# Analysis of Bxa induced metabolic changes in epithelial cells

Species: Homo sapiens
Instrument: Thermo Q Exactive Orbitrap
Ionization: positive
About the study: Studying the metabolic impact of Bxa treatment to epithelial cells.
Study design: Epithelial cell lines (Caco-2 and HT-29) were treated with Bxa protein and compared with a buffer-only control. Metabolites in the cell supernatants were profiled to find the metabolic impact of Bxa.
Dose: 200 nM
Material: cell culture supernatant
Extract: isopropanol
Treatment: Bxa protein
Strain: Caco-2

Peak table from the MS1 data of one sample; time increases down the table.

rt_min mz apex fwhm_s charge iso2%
6.58 794.606 3.8e4 5 1 -
6.59 205.097 9.3e4 1 - -
6.59 188.071 7.3e4 1 - -
6.59 792.590 5.0e4 4 1 -
6.61 766.575 4.8e4 3 1 -
6.61 283.140 2.6e4 3 1 -
6.61 90.067 2.5e4 4 - -
6.61 90.067 1.8e4 4 - -
6.61 115.063 1.4e5 4 1 -
6.61 228.122 5.0e4 3 1 -
6.62 520.333 4.4e4 6 1 -
6.62 796.585 4.2e4 4 1 -
6.63 146.060 1.0e5 1 1 -
6.63 157.076 8.8e4 1 - -
6.63 159.092 1.6e5 2 - -
6.64 170.085 4.0e4 4 - -
6.64 478.165 3.4e4 4 1 -
6.64 770.606 1.7e4 4 1 -
6.65 146.060 1.3e5 2 1 -
6.65 157.076 1.1e5 3 1 -
6.65 701.205 3.4e4 3 1 -
6.65 547.214 2.4e4 4 1 -
6.65 796.621 2.2e4 4 1 -
6.65 159.092 1.7e5 2 1 -
6.65 475.133 7.0e4 4 1 -
6.65 118.065 6.1e4 6 1 -
6.65 409.187 5.2e4 2 1 -
6.65 144.081 4.4e4 3 1 -
6.65 591.178 4.4e4 4 1 -
6.65 206.094 3.6e4 3 1 -
6.65 132.081 3.2e4 3 - -
6.65 431.169 2.8e4 2 1 -
6.65 170.061 2.1e4 3 - -
6.66 221.092 4.0e4 4 1 -
6.66 186.087 3.7e4 3 - -
6.66 145.076 2.7e4 4 - -
6.66 158.060 2.6e4 3 - -
6.66 679.223 2.5e4 3 1 -
6.66 173.071 2.0e4 5 - -
6.66 130.065 2.0e4 4 - -
6.66 122.096 1.3e5 9 - -
6.66 102.128 1.0e5 4 - -
6.66 798.601 3.4e4 3 1 -
6.66 768.591 3.4e4 3 1 -
6.66 158.084 3.0e4 4 1 -
6.67 744.591 9.8e4 3 1 13
6.67 325.053 3.6e4 9 - -
6.68 146.092 1.7e5 3 1 -
6.68 140.143 3.5e4 3 - -
6.68 317.049 2.7e4 5 - -
6.68 385.036 1.7e4 5 - -
6.69 87.624 3.6e4 3 - -
6.69 87.625 2.2e4 3 - -
6.69 87.400 1.8e4 3 - -
6.70 134.060 5.4e4 12 1 -
6.70 192.065 4.7e4 1 - -
6.70 772.586 4.6e4 3 1 -
6.70 197.128 2.6e4 3 - -
6.70 171.078 1.7e4 5 - -
6.71 303.071 1.0e5 9 1 -
6.71 84.509 6.6e4 3 - -
6.71 718.575 5.4e4 4 1 -
6.72 209.092 1.9e5 4 1 -
6.72 84.621 2.9e4 3 - -
6.72 84.622 2.1e4 3 - -
6.73 84.510 6.1e4 3 - -
6.73 170.085 3.9e4 2 - -
6.73 158.027 7.3e4 4 - -
6.73 121.966 2.9e4 10 - -
6.73 253.056 2.0e4 4 - -
6.74 146.980 7.5e4 11 - -
6.74 763.603 7.3e4 4 1 6
6.74 134.060 5.1e4 7 1 -
6.74 746.606 1.2e5 3 1 10
6.74 746.570 1.1e5 3 1 -
6.75 353.936 3.1e4 8 - -
6.75 144.982 1.6e5 11 - -
6.75 117.066 1.0e5 3 1 -
6.75 433.093 2.9e4 8 - -
6.76 170.077 3.4e4 4 - -
6.76 484.835 2.1e4 6 1 -
6.77 732.554 1.9e5 3 1 -
6.77 170.085 3.6e4 4 - -
6.77 170.078 3.3e4 4 - -
6.77 756.553 2.2e4 8 - -
6.77 172.088 2.0e4 12 - -
6.77 338.870 1.8e4 7 - -
6.77 216.923 1.7e4 5 - -
6.78 101.071 5.6e4 9 - -
6.78 424.868 2.4e4 6 - -
6.78 171.185 6.2e4 8 - -
6.78 100.112 4.1e4 9 - -
6.78 324.077 2.1e4 7 - -
6.78 167.154 1.9e4 11 - -
6.79 102.128 1.5e5 10 - -
6.79 163.133 1.1e5 5 - -
6.79 158.027 7.9e4 5 - -
6.79 721.594 2.7e4 3 - -
6.79 146.165 2.2e4 4 - -
6.79 158.964 2.1e4 4 - -
6.79 269.035 1.8e4 9 - -
6.79 203.081 1.2e5 142 - -
6.79 296.046 1.0e5 9 - -
6.79 226.952 6.8e4 4 - -
6.80 167.090 1.2e5 1 - -
6.80 720.554 4.2e4 3 1 12
6.81 118.086 6.0e4 13 - -
6.81 720.591 4.9e4 4 - -
6.81 301.285 3.4e4 2 1 -
6.81 170.085 3.0e4 3 - -
6.81 114.066 1.3e5 2 - -
6.81 103.054 9.9e4 1 - -
6.81 346.025 7.9e4 2 1 -
6.82 278.038 6.5e4 7 1 -
6.82 564.360 3.4e4 4 1 -
6.82 250.178 2.9e4 12 - -
6.82 149.060 1.2e5 1 - -
6.82 706.538 9.6e4 3 1 9
6.82 552.167 2.5e4 6 - -
6.82 533.087 2.2e4 2 - -
6.82 728.521 2.0e4 2 1 -
6.83 131.049 1.7e5 1 - -
6.83 534.192 5.0e4 5 1 -
6.83 556.174 3.6e4 5 1 -
6.83 578.155 3.0e4 5 1 -
6.83 391.095 2.4e4 5 - -
6.83 173.130 1.1e5 1 - -
6.84 369.113 2.2e4 5 1 -
6.84 146.117 2.1e4 3 - -
6.85 465.099 1.7e5 5 1 -
6.85 118.065 1.4e5 2 1 5
6.85 127.125 9.9e4 2 - -
6.85 652.160 3.5e4 5 - -
6.85 677.703 2.3e4 3 2 -
6.85 91.054 2.3e4 2 - -
6.85 107.049 6.5e4 3 1 -
6.85 771.233 5.6e4 4 1 -
6.85 371.327 3.6e4 3 - -
6.86 779.283 2.4e4 3 - -
6.86 572.145 1.7e4 2 - -
6.86 592.223 5.1e4 3 1 -
6.86 562.190 4.3e4 4 1 -
6.86 229.097 3.8e4 4 1 -
6.86 776.580 2.8e4 3 1 -
6.86 594.128 2.2e4 2 1 25
6.86 109.092 1.9e4 3 - -
6.86 196.118 1.9e4 3 - -
6.86 642.131 1.7e4 5 - -
6.87 127.125 1.4e5 2 1 -
6.87 168.090 7.3e4 2 1 -
6.87 157.110 1.8e4 4 - -
6.87 218.100 1.2e5 4 1 -
6.87 405.162 9.4e4 4 1 -
6.87 473.149 3.6e4 4 - -
6.90 165.055 1.9e5 1 - -
6.90 296.046 3.7e4 2 - -
6.90 250.178 3.3e4 8 - -
6.91 413.106 1.0e5 2 1 -
6.91 481.094 5.7e4 2 1 -
6.91 226.952 2.6e4 2 - -
6.91 134.060 4.9e4 3 - -
6.91 616.162 2.3e4 2 1 -
6.91 481.176 1.7e4 3 - -
6.92 316.321 1.5e5 12 - -
6.92 204.063 6.3e4 1 - -
6.92 101.071 4.0e4 7 - -
6.92 136.048 3.0e4 5 - -
6.92 112.087 2.2e4 4 - -
6.93 74.096 1.7e5 4 - -
6.93 130.097 9.5e4 2 1 -
6.94 289.293 8.1e4 12 - -
6.94 134.060 4.4e4 4 - -
6.94 568.162 2.2e4 6 1 -
6.94 119.049 1.6e5 2 1 -
6.94 318.191 6.5e4 4 1 -
6.94 95.049 3.1e4 4 - -
6.94 406.132 2.8e4 3 1 -
6.94 421.233 1.7e4 7 - -
6.95 610.175 7.4e4 4 1 -
6.95 91.054 4.3e4 3 - -
6.95 250.165 2.3e4 6 - -
6.95 385.138 1.7e4 3 - -
6.95 183.078 2.7e4 4 - -
6.96 119.049 1.7e5 2 - -
6.96 166.058 1.6e5 3 1 -
6.96 317.325 3.4e4 8 - -
6.96 330.301 3.2e4 12 - -
6.96 121.065 1.7e4 4 - -
6.97 498.092 3.6e4 6 1 -
6.97 132.102 5.8e4 9 - -
6.97 158.154 2.2e4 4 - -
6.98 146.165 2.5e4 9 - -
6.98 124.087 1.8e5 4 - -
6.98 497.089 1.6e5 6 - -
6.98 267.145 4.9e4 3 1 -
6.98 365.278 3.4e4 3 1 -
6.98 700.145 2.7e4 3 1 -
6.99 102.128 1.6e5 8 - -
6.99 343.296 2.7e4 4 1 -
6.99 565.076 2.3e4 3 1 -
